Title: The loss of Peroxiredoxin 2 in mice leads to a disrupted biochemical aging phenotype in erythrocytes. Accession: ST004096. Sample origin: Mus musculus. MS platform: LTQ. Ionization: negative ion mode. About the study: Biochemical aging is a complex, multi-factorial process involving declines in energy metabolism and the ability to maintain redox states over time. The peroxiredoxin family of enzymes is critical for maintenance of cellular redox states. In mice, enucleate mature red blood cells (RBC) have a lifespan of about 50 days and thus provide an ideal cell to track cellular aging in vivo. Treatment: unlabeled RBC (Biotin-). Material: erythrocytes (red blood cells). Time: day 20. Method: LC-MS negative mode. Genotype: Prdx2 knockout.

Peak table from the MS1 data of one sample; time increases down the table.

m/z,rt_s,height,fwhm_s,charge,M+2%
497.9,100,2.9e3,2,-,-
380.9,100,2.5e3,2,-,-
365.2,101,1.7e3,6,-,-
275.0,101,1.5e3,6,-,-
251.1,101,3.8e3,2,-,-
328.9,101,1.4e3,6,-,-
443.0,102,7.6e3,3,1,12
282.6,102,2.2e3,6,-,-
204.2,102,1.5e3,5,-,-
529.9,102,1.4e3,2,-,-
662.1,103,3.4e3,2,-,-
212.2,103,3.4e3,6,-,-
390.2,103,2.0e3,3,1,-
373.0,103,1.7e3,5,-,-
383.1,103,5.1e3,1,1,13
256.3,104,7.2e3,4,-,-
167.1,104,6.2e3,14,-,-
250.2,104,1.9e3,6,-,-
216.1,104,1.5e3,6,-,-
252.1,104,1.4e3,9,-,-
421.0,104,2.2e3,3,1,27
485.2,104,2.0e3,2,-,-
244.4,105,2.8e3,2,-,-
246.9,105,1.8e3,4,-,-
328.3,105,1.4e3,4,-,-
390.2,107,4.3e3,1,-,-
182.3,107,4.8e3,6,-,-
457.1,107,2.4e3,2,1,-
871.1,107,1.8e3,3,1,-
519.1,107,1.7e3,3,1,-
473.1,107,1.6e3,4,1,-
329.0,107,1.5e3,3,-,-
498.1,108,3.1e3,2,-,-
209.0,108,2.8e3,4,-,-
244.9,109,2.6e3,11,-,-
330.7,109,1.7e3,6,-,-
260.8,110,1.7e3,3,-,-
430.1,110,1.4e3,3,-,-
193.1,110,1.5e4,2,-,-
387.1,110,2.7e3,3,-,-
341.2,110,2.1e3,3,1,-
192.1,110,1.5e3,4,-,-
194.2,111,4.3e3,3,-,-
328.6,111,2.3e3,4,-,-
337.9,111,1.4e3,2,-,-
282.5,111,2.0e3,5,-,-
372.6,112,2.0e3,2,-,-
363.2,112,1.4e3,4,-,-
570.3,112,1.4e3,2,-,-
261.3,112,1.4e3,5,-,-
481.0,113,3.0e3,3,1,-
239.1,113,3.0e3,3,-,-
478.9,113,2.6e3,3,1,-
301.1,113,1.9e3,9,-,-
434.3,114,7.7e3,2,-,-
232.2,114,3.9e3,2,-,-
344.2,114,3.3e3,3,-,-
233.1,114,3.1e3,3,-,-
608.8,114,1.5e3,2,-,-
345.0,114,1.4e4,2,1,7
367.3,114,5.4e3,2,1,-
170.2,114,3.9e3,5,-,-
268.0,114,2.9e3,4,-,-
607.9,114,2.1e3,3,-,-
383.3,114,1.9e3,2,-,-
316.2,114,1.5e3,7,-,-
217.0,115,5.7e3,3,-,-
208.2,115,2.1e3,4,-,-
392.3,115,2.0e3,2,-,-
359.2,115,1.9e3,2,-,-
272.1,115,1.6e3,6,-,-
562.2,115,1.6e3,2,-,-
443.1,116,5.5e3,2,1,21
228.3,116,3.0e3,16,-,-
758.2,116,2.3e3,2,1,-
377.2,116,2.0e3,2,-,-
440.9,116,1.6e3,3,1,-
220.2,116,1.5e3,8,-,-
164.1,116,1.1e4,2,-,-
295.2,116,4.5e3,2,1,-
441.3,116,2.1e3,3,1,-
245.1,116,1.9e3,5,-,-
442.5,116,1.4e3,3,-,-
223.1,116,6.4e3,2,1,-
261.0,116,2.1e3,4,-,-
328.2,117,1.5e3,5,-,-
221.1,117,4.1e3,2,-,-
328.5,117,2.3e3,7,1,-
266.2,117,1.6e3,4,-,-
156.2,118,1.6e3,6,-,-
178.2,118,6.5e3,2,-,-
142.3,118,2.0e3,4,-,-
275.0,118,1.4e3,13,-,-
718.6,119,1.4e3,2,-,-
330.7,119,1.4e3,4,-,-
254.5,120,6.4e3,72,-,-
271.2,120,1.8e3,11,-,-
363.1,120,1.8e3,5,-,-
132.3,121,5.1e3,15,-,-
222.1,121,2.7e3,3,-,-
216.7,121,2.4e3,6,-,-
244.3,121,2.0e3,5,-,-
445.3,121,1.5e3,2,-,-
443.1,122,1.5e4,4,-,-
465.1,122,2.0e3,5,-,-
160.3,122,2.0e3,7,-,-
427.1,123,3.1e3,3,-,-
444.1,123,3.6e3,2,-,-
216.2,123,1.6e3,4,-,-
261.1,124,1.9e3,6,-,-
333.6,124,1.4e3,7,-,-
328.7,124,1.8e3,5,-,-
758.2,125,2.2e3,2,-,-
222.0,126,3.8e3,3,-,-
244.8,126,3.4e3,12,-,-
299.2,126,1.6e3,9,-,-
485.3,127,1.8e3,2,-,-
307.8,128,1.6e3,2,-,-
286.4,128,1.4e3,7,-,-
439.3,128,1.0e4,3,1,-
320.7,128,3.2e3,2,1,-
648.7,128,2.4e3,3,-,-
663.6,128,2.0e3,3,1,-
306.1,128,1.8e3,5,-,-
859.3,128,1.7e3,3,1,-
833.3,128,1.6e3,3,-,-
269.3,129,7.8e3,3,-,-
624.0,129,4.8e3,2,-,-
938.8,129,4.6e3,1,-,-
835.3,129,3.3e3,2,-,-
455.3,129,3.1e3,3,1,-
647.7,129,3.0e3,3,-,-
293.2,129,3.0e3,4,-,-
225.3,129,2.7e3,2,-,-
246.1,129,2.3e3,3,-,-
330.6,129,2.3e3,12,-,-
462.4,129,2.3e3,2,-,-
478.5,129,2.2e3,3,-,-
262.3,129,1.6e3,2,-,-
858.9,129,1.5e3,5,-,-
292.0,129,4.5e3,3,-,-
298.2,129,1.9e3,3,-,-
291.2,129,1.8e3,4,-,-
126.2,129,1.8e3,6,-,-
224.1,129,1.7e3,2,-,-
273.3,129,1.3e3,3,-,-
339.2,130,5.4e3,3,1,18
438.3,130,2.4e3,2,-,-
203.1,130,5.7e3,2,-,-
301.0,130,2.0e3,10,-,-
204.3,130,1.5e3,6,-,-
247.0,130,1.7e3,4,-,-
215.1,131,3.2e3,4,-,-
156.4,132,2.9e3,2,-,-
245.1,132,1.4e3,4,-,-
170.3,132,3.7e3,4,-,-
381.1,132,1.7e3,2,-,-
228.2,133,3.1e3,7,-,-
417.4,133,2.0e3,2,-,-
192.1,133,5.1e3,2,-,-
330.3,133,1.5e3,7,-,-
784.2,134,3.8e3,3,1,15
329.0,134,2.5e3,4,-,-
191.1,135,2.9e3,3,-,-
178.4,136,3.9e3,7,-,-
328.6,136,2.1e3,2,-,-
529.4,136,1.6e3,2,-,-
314.5,136,1.6e3,8,-,-
250.3,137,1.8e3,8,-,-
216.8,137,2.4e3,3,-,-
558.0,137,1.4e3,3,1,-
120.2,138,2.4e3,4,-,-
417.2,138,2.1e3,2,-,-
363.5,138,1.4e3,6,-,-
160.3,139,2.9e3,12,-,-
391.2,139,2.4e3,3,-,-
329.2,139,1.4e3,4,-,-
221.2,140,1.5e3,5,-,-
282.6,141,3.2e3,4,-,-
328.4,141,2.6e3,5,-,-
366.4,141,1.6e3,5,-,-
383.2,141,5.8e3,2,1,18
475.9,141,1.7e3,3,-,-
350.6,142,1.6e3,3,-,-
156.3,142,2.7e3,11,-,-
295.2,144,1.9e3,3,-,-
476.0,144,1.9e3,2,-,-
333.5,145,1.3e3,5,-,-
330.6,145,2.6e3,6,1,-
274.2,145,1.9e3,2,-,-
329.2,145,1.8e3,4,-,-
206.2,146,3.2e3,2,-,-
210.2,146,2.5e3,3,-,-
267.6,146,1.4e3,5,-,-
238.1,146,6.0e3,2,-,-
250.9,146,3.1e3,6,-,-
239.1,146,2.2e3,8,-,-
372.7,146,1.9e3,9,-,-
258.9,146,1.3e3,5,-,-
250.4,146,2.4e3,5,-,-
427.7,146,1.6e3,3,-,-
327.5,146,1.5e3,3,-,-
286.7,147,1.4e3,2,-,-
358.3,147,1.9e3,4,-,-
417.2,147,1.9e3,2,-,-
126.2,148,1.2e4,2,-,-
228.9,148,6.3e3,19,-,-
315.8,148,1.4e3,4,-,-
125.2,149,4.0e3,3,-,-
272.1,149,3.9e3,3,-,-
244.2,149,2.0e3,12,-,-
273.1,149,1.3e3,6,-,-
316.6,149,2.7e3,17,-,-
315.1,149,2.3e3,2,-,-
271.3,149,2.1e3,5,-,-
828.3,149,1.4e3,2,-,-
230.0,150,2.8e3,33,-,-
432.8,150,1.5e3,3,1,-
679.8,150,1.4e3,2,-,-
237.1,151,3.5e3,7,-,-
299.2,151,1.7e3,10,-,-
427.3,151,5.1e3,2,-,-
194.2,151,3.3e3,8,-,-
300.4,151,1.4e3,3,-,-
326.9,152,1.5e3,5,-,-
148.1,152,7.0e3,3,-,-
250.8,152,2.6e3,3,-,-
400.6,153,1.5e3,6,-,-
363.2,153,1.4e3,4,-,-
350.8,153,1.6e3,4,1,-
372.7,154,2.2e3,7,-,-
333.7,154,1.6e3,12,-,-
358.3,154,1.3e3,3,1,-
357.1,155,3.3e3,2,-,-
285.3,155,1.5e3,10,-,-
558.1,155,1.9e3,3,-,-
228.3,156,3.2e3,16,-,-
266.9,156,2.3e3,5,-,-
313.2,156,1.4e3,11,-,-
389.1,157,5.1e3,3,1,-
170.3,157,3.2e3,6,-,-
240.1,157,1.8e3,4,-,-
344.2,157,1.4e3,3,-,-
156.4,158,2.6e3,7,-,-
194.2,158,4.1e3,3,-,-
352.7,158,1.4e3,2,-,-
439.2,158,1.4e3,3,-,-
435.1,160,1.4e3,2,-,-
286.9,160,3.8e3,2,1,-
225.2,160,2.9e3,3,-,-
329.0,160,2.4e3,7,-,-
471.3,161,6.9e3,1,1,12
226.2,161,1.4e3,6,-,-
417.4,161,1.9e3,3,1,-
202.3,161,1.5e3,16,-,-
237.1,162,2.8e3,5,-,-
303.3,162,1.5e3,5,-,-
456.4,162,1.4e3,4,-,-
187.1,162,8.3e3,2,-,-
259.8,162,3.6e3,2,-,-
258.4,162,1.5e3,8,-,-
461.3,162,1.4e3,5,-,-
249.2,162,1.4e3,9,-,-
367.1,163,3.7e3,4,1,-
266.8,163,2.0e3,5,-,-
369.2,163,1.5e3,3,-,-
204.2,163,1.4e3,11,-,-
499.2,163,1.4e3,4,-,-
330.4,164,1.9e3,2,-,-
312.5,164,1.7e3,15,-,-
238.1,164,7.5e3,2,-,-
250.2,164,2.1e3,8,-,-
252.0,164,1.4e3,4,-,-
203.0,165,5.6e3,4,-,-
460.2,165,5.6e3,5,-,-
326.8,165,1.9e3,5,-,-
363.3,165,1.6e3,10,-,-
356.6,165,1.7e3,7,-,-
456.5,165,1.3e3,7,-,-
177.2,166,4.5e3,4,-,-
416.3,166,1.4e3,2,-,-
350.4,166,1.4e3,15,-,-
228.9,167,7.8e3,22,-,-
285.3,167,1.5e3,10,-,-
308.8,167,1.4e3,2,-,-
315.1,167,1.4e3,4,-,-
339.3,167,1.4e3,3,-,-
280.5,167,1.3e3,3,-,-
191.1,167,4.0e3,2,-,-
279.3,167,2.3e3,8,-,-
190.3,167,2.8e3,23,-,-
328.5,167,2.6e3,13,-,-
334.7,167,1.7e3,18,-,-
300.3,168,2.1e3,3,-,-
250.9,168,2.8e3,8,-,-
540.0,168,1.5e3,2,-,-
515.3,169,6.0e3,2,1,-
413.3,169,5.7e3,2,1,12
316.4,169,2.0e3,9,-,-
266.5,169,1.6e3,3,-,-
331.2,170,1.4e3,4,-,-
326.5,170,1.3e3,6,-,-
312.5,171,1.6e3,6,-,-
418.3,171,1.4e3,4,-,-
328.8,172,2.5e3,5,-,-
216.4,172,2.2e3,7,-,-
286.5,172,1.7e3,4,-,-
223.0,173,8.0e3,2,1,-
222.1,173,1.5e3,4,-,-
502.6,173,1.4e3,3,-,-
122.4,173,1.5e4,7,-,-
284.2,173,7.7e3,4,-,-
422.0,173,3.6e3,3,-,-
496.8,173,2.3e3,2,-,-
296.2,173,2.2e3,3,-,-
261.0,174,1.6e4,2,-,-
281.9,174,1.3e4,4,-,-
494.8,174,6.4e3,2,-,-
293.9,174,3.3e3,2,-,-
217.0,174,2.7e3,16,-,-
295.0,174,2.6e3,3,-,-
218.2,174,2.5e3,5,-,-
226.3,174,2.2e3,4,-,-
372.1,174,1.9e3,7,-,-
644.0,174,1.6e3,3,-,-
419.1,174,1.5e4,3,1,-
236.1,174,7.9e3,3,-,-
258.3,174,4.0e3,5,-,-
298.1,174,3.9e3,2,-,-
364.5,174,2.6e3,2,-,-
273.0,174,2.0e3,2,-,-
822.9,174,2.0e3,2,-,-
818.9,174,1.8e3,4,-,-
860.9,174,1.5e3,4,-,-
497.1,174,1.4e3,2,1,-
421.1,175,9.1e3,3,-,-
238.1,175,2.4e3,3,-,-
640.0,175,2.4e3,3,-,-
310.4,175,2.3e3,4,-,-
373.0,175,2.1e3,7,-,-
362.7,175,1.8e3,9,-,-
329.9,175,1.7e3,9,-,-
411.0,175,1.4e3,4,-,-
178.2,175,1.2e4,2,-,-
413.2,175,4.5e3,2,1,-
641.9,175,2.5e3,3,1,-
233.1,175,2.5e3,5,-,-
235.1,175,1.8e3,4,-,-
265.2,175,1.7e3,4,-,-
385.1,176,1.9e3,4,-,-
286.1,176,1.7e3,4,-,-
379.2,176,1.6e3,5,-,-
363.2,176,1.4e3,4,-,-
327.3,176,1.5e3,3,-,-
502.5,176,1.3e3,3,-,-
559.4,176,7.5e3,1,1,-
365.1,176,1.4e3,3,-,-
365.5,177,2.5e3,4,-,-
424.1,178,1.8e3,2,1,-
366.5,178,1.5e3,3,-,-
189.1,179,4.9e3,3,-,-
202.3,179,4.2e3,4,-,-
266.5,179,1.6e3,10,-,-
334.7,179,2.2e3,10,-,-
272.8,179,1.7e3,5,-,-
314.9,179,1.3e3,8,-,-
174.2,180,1.6e3,18,-,-
267.2,181,2.2e3,6,-,-
418.5,181,1.7e3,5,-,-
250.8,181,3.8e3,10,-,-
268.2,181,2.7e3,2,-,-
300.3,182,1.5e3,5,-,-
204.4,182,1.4e3,6,-,-
356.6,182,1.4e3,7,-,-
418.2,182,1.3e3,4,-,-
328.9,182,1.9e3,3,-,-
374.0,182,1.5e3,4,-,-
417.4,182,1.4e3,3,-,-
603.4,183,5.5e3,1,1,-
156.3,183,2.2e3,7,-,-
313.1,183,1.7e3,4,-,-
328.5,183,2.7e3,8,-,-
250.3,183,1.9e3,3,-,-
391.2,183,1.5e3,2,-,-
340.8,183,1.4e3,4,-,-
494.8,184,1.6e3,1,-,-
416.5,184,1.4e3,3,-,-
311.2,184,7.2e3,3,-,-
144.3,184,4.9e3,21,-,-
202.3,184,4.3e3,3,-,-
203.1,184,2.5e3,7,-,-
222.3,184,1.9e3,5,-,-
444.2,185,2.2e3,3,-,-
350.5,185,2.1e3,6,-,-
286.6,185,1.9e3,11,-,-
541.8,185,1.7e3,2,-,-
228.1,185,1.1e4,2,-,-
287.8,185,3.0e3,3,-,-
350.8,185,2.3e3,3,-,-
272.7,185,1.8e3,3,-,-
